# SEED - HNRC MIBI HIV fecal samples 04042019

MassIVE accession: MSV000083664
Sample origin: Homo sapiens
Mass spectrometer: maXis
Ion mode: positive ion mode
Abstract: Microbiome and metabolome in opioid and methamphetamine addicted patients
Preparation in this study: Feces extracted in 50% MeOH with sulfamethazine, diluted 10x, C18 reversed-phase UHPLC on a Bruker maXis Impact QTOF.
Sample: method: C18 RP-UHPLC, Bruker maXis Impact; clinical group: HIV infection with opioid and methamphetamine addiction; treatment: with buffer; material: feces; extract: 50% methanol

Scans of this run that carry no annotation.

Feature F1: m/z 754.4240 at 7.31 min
strong (>30%): 754.4238
weak (<5%): 133.0868 218.0916 234.1945 277.2172 309.2092 343.2285 622.3096 695.4453 751.5013 752.4991

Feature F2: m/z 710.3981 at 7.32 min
strong (>30%): 710.3977
weak (<5%): 133.0928 191.1051 235.1405 277.2156 651.4155 707.4548 708.4904

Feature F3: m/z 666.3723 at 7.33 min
strong (>30%): 666.3719
weak (<5%): 133.0893 234.1982 277.2260 321.2462 339.2953 343.2262 607.3859 608.3958 663.4271 664.4033 664.4724

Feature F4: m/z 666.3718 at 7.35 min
strong (>30%): 666.3713
weak (<5%): 130.0363 133.0880 165.0962 177.1143 233.1945 277.2194 607.3867 647.4383 663.4342 664.4628

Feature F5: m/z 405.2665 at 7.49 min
strong (>30%): 405.2655
medium (5-30%): 151.0791

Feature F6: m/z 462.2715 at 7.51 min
strong (>30%): 444.2595 462.2710
medium (5-30%): 165.0937 208.0467 209.0497 445.2650
weak (<5%): 209.0284 310.3232 405.2626

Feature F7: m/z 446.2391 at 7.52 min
strong (>30%): 446.2384
medium (5-30%): 149.1004 165.0934 443.3394 444.3492
weak (<5%): 155.0688 334.1104

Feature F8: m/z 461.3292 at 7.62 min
strong (>30%): 461.3270
medium (5-30%): 171.0663 208.0469 223.0665 299.0635 375.2171 405.2650 406.2667 444.2666
weak (<5%): 142.0636 155.0704 165.0945 207.0377 225.0491

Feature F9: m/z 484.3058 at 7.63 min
strong (>30%): 484.3073
medium (5-30%): 121.0674 133.0866 165.0960 177.1319 221.1538 263.0540 277.2195 336.3427 482.3155
weak (<5%): 149.0982

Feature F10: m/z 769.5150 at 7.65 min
strong (>30%): 769.5151
weak (<5%): 767.4213

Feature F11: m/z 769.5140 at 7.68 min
strong (>30%): 769.5142
weak (<5%): 766.5486

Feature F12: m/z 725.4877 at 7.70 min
strong (>30%): 725.4881
weak (<5%): 722.5176

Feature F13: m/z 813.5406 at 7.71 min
strong (>30%): 813.5399
weak (<5%): 128.9559 184.0746 809.5781 810.5846 811.5867

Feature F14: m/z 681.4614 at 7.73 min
strong (>30%): 681.4612

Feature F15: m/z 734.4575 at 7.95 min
strong (>30%): 734.4569
medium (5-30%): 133.0883
weak (<5%): 165.0932 325.2151

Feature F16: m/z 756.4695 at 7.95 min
strong (>30%): 756.4700
medium (5-30%): 133.0899 712.9412
weak (<5%): 89.0652 166.0949 325.2152 754.4841

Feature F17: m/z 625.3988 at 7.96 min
strong (>30%): 622.0347
medium (5-30%): 540.0114 623.0366 625.3989
weak (<5%): 393.9778 477.9943 558.0246

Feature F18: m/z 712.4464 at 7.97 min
strong (>30%): 712.4421
weak (<5%): 89.0621 124.0856 133.0868 171.0666 177.0938 481.2916 709.4431 709.9558 710.4646

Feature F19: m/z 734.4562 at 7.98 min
strong (>30%): 734.4583
medium (5-30%): 133.0872 308.0945 690.4276 690.9347 691.4388
weak (<5%): 89.0640 131.0756 177.1158 179.0529 283.1327 325.2151

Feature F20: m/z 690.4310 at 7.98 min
strong (>30%): 690.4313
weak (<5%): 89.0597 133.0884 177.1151 239.1093 265.1247 325.2177 519.2587

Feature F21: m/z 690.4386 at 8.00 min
strong (>30%): 690.4366
weak (<5%): 89.0639 133.0921 177.1174 325.2226 525.3036 646.4189 687.4205

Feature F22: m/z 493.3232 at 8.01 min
strong (>30%): 493.3226
medium (5-30%): 165.0972
weak (<5%): 135.1191 363.1758 381.1969

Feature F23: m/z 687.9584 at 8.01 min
strong (>30%): 89.0635 133.0894 153.0935 177.1192 646.4166

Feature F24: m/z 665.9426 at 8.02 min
strong (>30%): 89.0635 128.9602 133.0893 177.0965 233.1955 325.2256
medium (5-30%): 239.1194

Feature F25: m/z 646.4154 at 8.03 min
strong (>30%): 646.4135
weak (<5%): 89.0633 133.0920 142.0686 177.1191 213.0964 239.1180 643.3859 643.9038

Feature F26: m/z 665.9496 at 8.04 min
strong (>30%): 133.0908 177.1143 277.2260 325.2156 624.4031

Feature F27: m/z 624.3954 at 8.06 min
strong (>30%): 622.0394
medium (5-30%): 540.0159 624.3942
weak (<5%): 477.9985 558.0272

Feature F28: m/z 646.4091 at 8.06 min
strong (>30%): 646.4070
weak (<5%): 89.0617 133.0908 239.1118 644.0189

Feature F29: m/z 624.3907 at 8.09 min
strong (>30%): 622.0347
medium (5-30%): 540.0109 624.3901
weak (<5%): 477.9945 558.0202

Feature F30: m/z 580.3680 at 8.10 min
strong (>30%): 580.3641
weak (<5%): 89.0621 133.0880 239.1125 553.3042 577.3514
